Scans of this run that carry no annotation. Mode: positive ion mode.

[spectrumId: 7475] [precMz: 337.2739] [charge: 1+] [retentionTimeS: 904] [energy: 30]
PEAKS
81.0705 100.0
95.0862 87.1
67.0551 53.4
69.0708 52.1
83.0862 50.0
109.1016 45.5
337.2744 31.7
57.0345 27.8
55.0551 27.0
93.0704 25.3
123.1172 25.1
121.1017 22.6
97.1018 21.3
57.0708 20.7
107.0861 19.8
79.0549 14.3
137.1328 8.6
133.1014 8.2
//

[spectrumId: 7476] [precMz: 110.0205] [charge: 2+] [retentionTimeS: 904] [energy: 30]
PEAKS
87.0048 100.0
96.0101 27.4
113.9642 22.2
131.9744 18.0
98.5127 11.6
87.5058 4.7
77.9998 3.6
86.5063 2.9
//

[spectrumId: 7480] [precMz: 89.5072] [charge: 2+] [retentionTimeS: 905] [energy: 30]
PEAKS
72.0818 100.0
72.0456 23.0
85.6470 21.7
114.5744 19.2
114.9411 18.8
149.2625 18.3
//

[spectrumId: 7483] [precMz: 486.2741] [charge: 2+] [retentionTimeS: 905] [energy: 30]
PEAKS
335.1671 100.0
186.9698 60.2
85.0293 22.2
95.0863 16.1
337.2728 15.8
336.1724 15.2
338.2774 14.2
237.8441 13.9
329.1794 13.6
109.1024 13.2
676.8223 12.9
182.5239 12.6
253.9624 12.6
155.1936 12.5
464.1175 12.0
102.4564 11.8
74.9678 9.8
//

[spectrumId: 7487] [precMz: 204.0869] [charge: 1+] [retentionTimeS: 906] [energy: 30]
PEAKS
131.9747 100.0
149.0240 95.1
126.0554 85.6
113.9644 71.0
181.0210 52.6
138.0555 52.0
115.1560 44.8
183.0688 44.4
60.0455 35.2
//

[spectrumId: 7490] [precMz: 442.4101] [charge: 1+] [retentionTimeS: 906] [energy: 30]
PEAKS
424.3984 100.0
176.1469 37.6
158.1361 32.7
86.0974 21.6
425.4003 18.5
93.0374 7.5
335.1676 7.0
165.0918 5.1
333.1544 3.9
396.7313 3.9
108.0189 3.7
364.3601 3.2
207.2464 3.2
//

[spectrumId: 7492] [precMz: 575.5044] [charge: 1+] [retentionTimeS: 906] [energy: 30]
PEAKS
95.0862 100.0
81.0706 89.4
67.0553 58.1
109.1018 56.0
57.0708 52.6
71.0864 51.9
85.1019 40.5
83.0862 35.8
69.0710 29.2
123.1176 23.8
97.1017 19.2
93.0707 18.9
107.0858 13.7
121.1019 12.5
79.0553 12.1
55.0553 10.4
133.1018 8.5
147.1176 7.7
//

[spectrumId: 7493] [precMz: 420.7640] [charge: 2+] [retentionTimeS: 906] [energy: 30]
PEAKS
335.1682 100.0
506.3608 85.1
86.0972 61.8
507.3661 24.5
333.1516 22.2
184.0735 14.4
163.0159 14.1
502.3317 14.1
447.2896 8.7
336.1687 7.9
125.0009 5.7
71.0865 5.5
376.1939 5.0
406.9952 4.7
375.2182 4.6
784.8800 4.2
364.4910 4.2
792.9382 4.1
//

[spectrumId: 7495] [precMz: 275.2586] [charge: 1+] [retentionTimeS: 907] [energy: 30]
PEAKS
89.0605 100.0
57.0709 83.8
71.0864 66.2
107.0711 25.3
85.1019 19.7
111.0900 17.0
170.9225 15.9
176.8574 15.3
//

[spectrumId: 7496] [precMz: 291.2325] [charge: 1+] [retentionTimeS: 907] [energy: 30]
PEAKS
159.1172 100.0
255.2102 95.8
175.1486 93.2
95.0859 83.1
85.0657 66.8
107.0864 64.5
71.0865 58.6
147.1160 57.5
171.2138 51.5
58.9241 46.5
//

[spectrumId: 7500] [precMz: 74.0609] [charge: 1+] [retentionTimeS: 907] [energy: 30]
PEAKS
74.0609 100.0
56.0506 48.6
57.0346 20.0
72.3645 2.1
//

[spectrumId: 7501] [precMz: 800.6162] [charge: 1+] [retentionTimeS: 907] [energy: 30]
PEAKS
184.0736 100.0
86.0972 7.2
185.0764 2.9
125.0010 2.0
//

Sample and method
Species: Zea mays
Mass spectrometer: Thermo Q Exactive Orbitrap
Study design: Maize plants were grown under different temperature regimes (normal, hot day, hot day and hot night). Developing kernels were sampled at several days after pollination.
Treatment: control temperature (normal day / normal night)
Material: Maize kernel
Time: 16 days after pollination
Method: positive mode
Sample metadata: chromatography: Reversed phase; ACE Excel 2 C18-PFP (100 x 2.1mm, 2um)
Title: 2014 Biotron Experiment Metabolites
Repository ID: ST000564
